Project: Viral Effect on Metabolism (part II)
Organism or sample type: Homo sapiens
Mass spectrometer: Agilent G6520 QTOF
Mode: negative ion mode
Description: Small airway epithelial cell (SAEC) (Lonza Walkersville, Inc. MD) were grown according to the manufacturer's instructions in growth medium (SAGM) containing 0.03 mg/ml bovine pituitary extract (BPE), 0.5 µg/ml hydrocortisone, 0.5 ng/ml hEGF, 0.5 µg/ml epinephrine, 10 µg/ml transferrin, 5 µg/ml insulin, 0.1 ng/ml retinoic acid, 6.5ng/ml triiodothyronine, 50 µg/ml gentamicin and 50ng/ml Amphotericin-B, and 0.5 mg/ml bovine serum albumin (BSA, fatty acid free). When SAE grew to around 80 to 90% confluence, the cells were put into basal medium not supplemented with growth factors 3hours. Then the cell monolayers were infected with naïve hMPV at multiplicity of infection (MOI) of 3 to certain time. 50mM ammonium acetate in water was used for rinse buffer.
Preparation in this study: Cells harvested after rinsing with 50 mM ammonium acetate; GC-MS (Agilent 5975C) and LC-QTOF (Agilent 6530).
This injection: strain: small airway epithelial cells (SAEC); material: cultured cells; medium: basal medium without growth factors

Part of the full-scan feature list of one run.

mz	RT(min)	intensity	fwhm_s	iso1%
463.288	16.20	1.2e3	29	-
324.030	16.20	1.1e3	6	-
390.018	16.23	1.4e3	11	-
345.009	16.23	1.4e3	12	-
338.066	16.23	1.3e3	12	-
591.338	16.23	1.0e3	11	-
134.047	16.25	2.2e3	11	-
211.001	16.25	1.0e3	11	-
405.996	16.27	1.9e3	10	-
693.120	16.28	1.4e3	10	39
512.079	16.30	2.2e3	10	28
534.062	16.32	2.0e3	10	26
292.967	16.32	1.3e3	15	-
180.989	16.32	9.7e2	14	-
258.933	16.33	1.5e3	7	-
550.037	16.33	1.2e3	8	-
242.967	16.37	3.4e3	13	-
226.994	16.37	2.1e3	14	-
122.133	16.37	1.4e3	18	-
308.940	16.37	1.4e3	13	-
423.274	16.40	1.0e3	37	-
583.346	16.40	1.0e3	7	-
227.202	16.42	1.4e3	44	-
176.981	16.42	1.1e3	179	-
489.281	16.43	1.1e3	8	-
241.217	16.43	1.1e3	96	-
448.268	16.45	9.9e2	12	-
236.862	16.48	1.3e3	14	-
271.006	16.50	9.7e2	12	-
450.311	16.53	1.3e3	101	-
132.997	16.53	1.2e3	28	-
249.017	16.55	2.8e3	74	-
188.938	16.55	2.4e3	19	-
626.044	16.58	1.3e3	11	31
463.283	16.67	1.2e3	16	-
194.940	16.72	2.1e3	59	-
234.914	16.72	1.3e3	9	-
291.035	16.72	1.1e3	8	-
291.030	16.75	1.7e3	14	-
78.960	16.77	3.5e3	17	-
